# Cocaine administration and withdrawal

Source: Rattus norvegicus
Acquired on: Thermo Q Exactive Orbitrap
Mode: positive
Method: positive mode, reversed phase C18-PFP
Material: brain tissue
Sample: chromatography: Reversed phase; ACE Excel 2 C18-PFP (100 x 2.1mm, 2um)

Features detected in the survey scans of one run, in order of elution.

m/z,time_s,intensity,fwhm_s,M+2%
329.4,126,5.4e4,2,-
591.1,126,4.6e4,2,-
438.7,126,1.5e5,3,-
368.1,126,1.0e5,2,-
555.3,127,1.3e5,2,-
238.1,127,6.7e4,2,-
240.1,127,3.7e4,2,-
475.1,127,3.4e4,5,-
416.8,127,1.2e5,2,-
509.6,127,4.9e4,4,-
645.7,127,3.9e4,2,-
510.6,127,3.4e4,4,-
295.1,127,9.6e4,2,-
374.5,127,6.6e4,2,-
357.2,127,3.4e4,3,-
519.2,127,3.3e4,2,-
374.9,128,6.4e4,3,-
937.0,128,4.5e4,2,-
380.3,128,3.8e4,3,-
561.3,128,3.3e4,3,-
421.1,128,3.2e4,2,-
367.4,128,7.6e4,2,-
390.2,128,5.7e4,2,-
393.2,128,5.4e4,2,-
779.1,128,5.0e4,2,-
423.4,129,4.4e4,2,-
280.1,129,6.1e4,3,-
239.2,129,4.1e4,13,-
252.2,129,3.3e4,2,-
258.8,129,6.6e4,3,-
360.2,129,4.8e4,2,-
501.2,129,4.7e4,2,-
499.0,129,4.6e4,3,-
263.5,129,3.6e4,3,-
499.2,130,4.7e4,2,-
95.4,130,4.7e4,8,-
256.1,130,1.1e5,6,-
471.8,130,1.0e5,2,-
441.5,131,1.5e5,1,-
881.8,131,4.9e4,2,-
161.2,131,3.7e4,19,-
452.0,131,1.0e5,2,-
389.2,131,3.5e4,3,-
312.1,132,1.1e5,2,-
192.2,132,1.0e5,2,-
836.9,132,4.8e4,2,-
340.9,132,4.0e4,3,-
435.9,132,3.7e4,3,-
191.2,132,3.3e4,2,-
599.5,132,3.2e4,3,-
933.6,132,6.8e4,1,-
193.2,132,6.3e4,2,-
313.1,132,4.8e4,3,-
401.0,132,4.8e4,2,-
355.1,132,3.2e4,3,-
348.9,133,1.4e5,2,30
281.2,133,7.4e4,2,-
265.1,133,3.9e4,4,-
707.1,133,1.4e5,2,21
430.9,133,1.1e5,2,-
426.8,133,7.6e4,2,-
641.1,133,3.7e4,3,-
840.9,133,3.7e4,2,-
318.1,133,3.4e4,3,-
996.5,133,3.4e4,2,-
321.7,133,3.2e4,2,-
632.7,133,3.2e4,3,-
354.2,134,6.8e4,2,-
298.1,134,3.8e4,2,-
760.7,134,3.3e4,2,-
490.8,134,3.2e4,3,-
164.1,134,6.4e4,3,-
147.1,134,4.9e4,4,-
473.4,134,3.1e4,2,-
364.7,134,7.0e4,2,-
546.4,134,3.9e4,2,-
259.3,135,7.1e4,3,-
359.3,135,5.4e4,3,-
456.5,135,4.7e4,2,-
117.3,135,3.9e4,36,-
203.1,135,3.8e4,3,-
431.2,136,1.5e5,2,-
646.1,136,1.1e5,2,-
295.1,136,6.3e4,2,-
225.1,136,4.1e4,2,-
494.9,136,1.5e5,1,-
741.6,136,4.5e4,2,-
579.7,137,4.9e4,3,-
229.2,137,4.5e4,3,-
482.5,137,3.8e4,4,-
337.2,137,3.7e4,2,-
551.8,137,3.6e4,2,-
513.5,137,3.7e4,2,-
324.2,138,4.0e4,2,-
668.7,138,3.2e4,2,30
663.6,138,3.1e4,2,-
367.9,138,1.2e5,3,-
446.2,138,4.3e4,2,-
481.7,138,4.8e4,2,-
448.5,138,3.7e4,4,-
